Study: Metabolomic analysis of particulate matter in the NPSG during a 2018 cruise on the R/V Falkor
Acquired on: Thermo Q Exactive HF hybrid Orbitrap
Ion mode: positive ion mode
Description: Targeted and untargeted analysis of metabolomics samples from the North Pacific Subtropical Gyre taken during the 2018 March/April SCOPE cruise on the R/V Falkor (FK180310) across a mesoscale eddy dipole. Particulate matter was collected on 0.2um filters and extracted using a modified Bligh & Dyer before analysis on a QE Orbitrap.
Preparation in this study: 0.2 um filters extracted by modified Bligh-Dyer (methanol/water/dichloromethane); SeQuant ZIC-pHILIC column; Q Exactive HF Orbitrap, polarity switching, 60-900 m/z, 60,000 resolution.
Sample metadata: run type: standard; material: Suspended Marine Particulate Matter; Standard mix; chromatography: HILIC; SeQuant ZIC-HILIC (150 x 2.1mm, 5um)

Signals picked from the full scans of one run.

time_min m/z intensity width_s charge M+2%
5.04 235.133 4.0e4 9 - -
5.09 232.942 5.5e4 12 - -
5.09 188.092 5.4e4 11 - -
5.09 142.054 4.5e4 6 - -
5.09 101.079 4.2e4 6 - -
5.09 252.109 3.8e4 7 - -
5.10 273.968 1.1e5 17 - -
5.10 122.105 6.3e4 8 - -
5.10 232.191 5.6e4 25 - -
5.10 142.086 5.0e4 4 - -
5.10 143.067 4.9e4 17 - -
5.10 71.050 4.8e4 10 - -
5.10 157.122 4.8e4 6 - -
5.12 316.212 5.7e4 10 - -
5.12 271.117 5.2e4 36 - -
5.13 226.107 3.9e4 6 - -
5.15 116.118 5.3e4 15 - -
5.15 271.190 5.0e4 29 - -
5.15 117.103 4.3e4 4 - -
5.16 96.089 5.5e4 42 - -
5.16 243.159 4.7e4 24 - -
5.19 158.081 4.3e4 13 - -
5.21 184.105 5.7e4 8 - -
5.21 218.103 4.7e4 19 - -
5.22 285.133 7.8e4 232 - -
5.22 199.181 7.7e4 65 - -
5.22 163.098 6.3e4 91 - -
5.22 83.086 6.1e4 54 - -
5.22 325.114 6.0e4 18 - -
5.22 390.249 5.9e4 55 - -
5.22 235.133 5.4e4 15 - -
5.22 184.097 5.0e4 32 - -
5.24 234.072 1.2e5 100 - -
5.24 191.107 8.1e4 227 - -
5.24 178.123 7.9e4 198 - -
5.24 289.164 6.3e4 34 - -
5.24 243.207 6.2e4 49 - -
5.24 448.254 5.6e4 21 - -
5.24 162.984 5.5e4 5 - -
5.24 340.348 5.3e4 19 - -
5.24 126.103 4.7e4 8 - -
5.24 222.170 4.4e4 17 - -
5.25 192.102 5.9e4 35 - -
5.25 136.076 5.2e4 19 - -
5.25 150.027 4.9e4 10 - -
5.25 212.074 4.8e4 9 - -
5.25 209.077 4.7e4 11 - -
5.25 163.133 4.4e4 18 - -
5.27 279.159 6.8e4 89 - -
5.27 197.081 4.7e4 8 - -
5.28 242.139 7.2e4 295 - -
5.28 141.054 6.8e4 78 - -
5.28 159.117 6.0e4 59 - -
5.28 94.040 5.6e4 12 - -
5.28 454.265 5.2e4 17 - -
5.28 225.123 5.0e4 24 - -
5.30 284.295 8.8e4 238 - -
5.30 216.123 5.9e4 40 - -
5.30 237.112 5.5e4 27 - -
5.30 205.122 4.9e4 31 - -
5.30 220.154 4.8e4 9 - -
5.30 140.079 4.6e4 9 - -
5.31 140.004 5.6e4 12 - -
5.31 126.091 5.6e4 25 - -
5.31 103.087 5.4e4 25 - -
5.31 144.066 5.2e4 24 - -
5.33 316.175 7.0e4 49 - -
5.33 173.117 6.7e4 93 - -
5.33 241.068 6.1e4 14 - -
5.34 304.212 5.4e4 48 - -
5.34 101.026 5.2e4 14 - -
5.34 273.084 4.8e4 8 - -
5.34 162.985 4.2e4 6 - -
5.36 199.102 1.1e5 21 - -
5.36 325.201 7.9e4 127 - -
5.36 218.103 6.1e4 31 - -
5.36 394.207 5.1e4 14 - -
5.36 135.067 5.1e4 22 - -
5.36 232.191 5.0e4 8 - -
5.36 272.186 4.0e4 11 - -
5.37 222.149 7.0e4 83 - -
5.37 137.132 6.9e4 61 - -
5.37 315.301 4.6e4 5 - -
5.39 309.041 5.8e4 8 - -
5.42 105.045 4.6e4 9 - -
5.44 71.050 5.3e4 14 - -
5.44 99.092 4.5e4 16 - -
5.47 335.189 5.5e4 81 - -
5.47 126.041 5.4e4 52 - -
5.47 128.107 4.6e4 26 - -
5.48 116.118 4.6e4 5 - -
5.48 259.154 4.2e4 7 - -
5.50 83.086 5.9e4 30 - -
5.51 323.186 4.2e4 5 - -
5.53 198.149 5.4e4 35 - -
5.53 140.079 4.7e4 10 - -
5.53 454.265 4.1e4 5 - -
5.54 378.249 5.8e4 44 - -
5.54 357.098 5.4e4 17 - -
5.54 193.134 4.7e4 8 - -
5.54 105.074 4.6e4 15 - -
5.56 228.159 5.0e4 10 - -
5.56 286.165 4.5e4 18 - -
5.57 179.143 8.3e4 310 - -
5.57 264.181 6.3e4 52 - -
5.57 340.348 5.4e4 19 - -
5.57 126.103 5.3e4 16 - -
5.57 148.087 4.3e4 10 - -
5.59 448.254 4.8e4 8 - -
5.60 226.108 5.0e4 16 - -
5.60 110.105 4.8e4 9 - -
5.62 141.054 6.2e4 15 - -
5.62 232.191 5.6e4 19 - -
5.63 360.238 5.4e4 24 - -
5.63 221.154 5.1e4 4 - -
5.63 85.077 4.5e4 14 - -
5.65 71.050 4.5e4 5 - -
5.66 408.223 9.9e4 179 - -
5.68 354.212 6.6e4 35 - -
5.68 147.080 5.9e4 79 - -
5.68 136.087 5.7e4 20 - -
5.68 304.212 5.6e4 29 - -
5.68 396.037 4.2e4 4 - -
5.69 119.090 3.8e4 5 - -
5.71 394.207 5.2e4 12 - -
5.71 329.158 5.1e4 17 - -
5.72 244.191 5.8e4 33 - -
5.72 243.207 4.4e4 7 - -
5.74 184.109 7.3e4 54 - -
5.74 147.984 5.4e4 24 - -
5.74 128.107 4.3e4 5 - -
5.75 105.074 5.4e4 14 - -
5.75 138.099 4.7e4 5 - -
5.75 362.181 4.5e4 7 - -
5.77 236.149 5.8e4 10 - -
5.77 434.239 5.6e4 46 - -
5.77 404.228 5.5e4 16 - -
5.77 148.087 4.9e4 11 - -
5.77 228.159 4.7e4 11 - -
5.77 422.275 4.6e4 10 - -
5.78 271.117 6.5e4 14 - -
5.78 263.111 6.2e4 10 - -
5.78 408.259 5.9e4 14 - -
5.78 96.045 5.3e4 27 - -
5.78 221.154 5.3e4 19 - -
5.78 99.092 5.2e4 5 - -
5.78 126.103 5.2e4 8 - -
5.78 212.136 4.8e4 10 - -
5.78 434.275 4.8e4 16 - -
5.83 237.112 4.8e4 16 - -
5.83 110.105 4.6e4 9 - -
5.84 96.089 6.0e4 12 - -
5.86 158.081 6.3e4 39 - -
5.86 129.073 6.1e4 11 - -
5.86 434.239 4.9e4 7 - -
5.86 140.107 4.8e4 7 - -
5.86 127.178 4.7e4 10 - -
5.87 173.011 6.3e4 12 - -
5.87 142.123 6.2e4 16 - -
5.87 183.113 6.1e4 25 - -
5.87 198.149 6.0e4 11 - -
5.87 164.107 5.0e4 5 - -
5.89 127.444 1.1e5 8 - -
5.89 132.066 6.6e4 4 - -
5.89 424.254 5.7e4 13 - -
5.89 186.043 5.6e4 16 - -
5.92 60.045 7.4e4 74 - -
5.92 343.174 6.5e4 22 - -
5.92 371.205 5.9e4 7 - -
5.92 335.189 5.8e4 7 - -
5.92 68.025 5.7e4 10 - -
5.92 340.155 5.6e4 10 - -
5.92 151.098 5.2e4 4 - -
5.92 396.037 5.1e4 8 - -
5.93 223.039 1.1e5 53 - -
5.93 422.111 1.1e5 22 - -
5.93 224.091 1.0e5 13 - -
5.93 249.022 7.3e4 24 - -
5.93 167.154 6.9e4 71 - -
5.93 315.301 6.8e4 32 - -
5.93 376.197 6.6e4 40 - -
5.93 226.144 6.0e4 10 - -
5.93 161.133 5.3e4 9 - -
5.93 150.103 5.1e4 9 - -
5.93 192.102 4.7e4 17 - -
5.95 167.035 9.5e4 43 - -
5.95 216.073 6.5e4 11 - -
5.95 140.079 4.5e4 11 - -
5.96 488.096 1.0e5 15 - -
5.96 387.199 8.2e4 14 - -
5.96 378.057 8.0e4 16 - -
5.96 244.118 7.0e4 56 - -
5.96 299.185 5.8e4 14 - -
5.96 271.190 5.6e4 18 - -
5.96 243.159 5.6e4 26 - -
5.96 232.191 5.3e4 22 - -
5.96 408.259 5.3e4 9 - -
5.98 227.283 6.5e4 19 - -
5.98 153.102 5.6e4 45 - -
5.98 105.074 5.6e4 6 - -
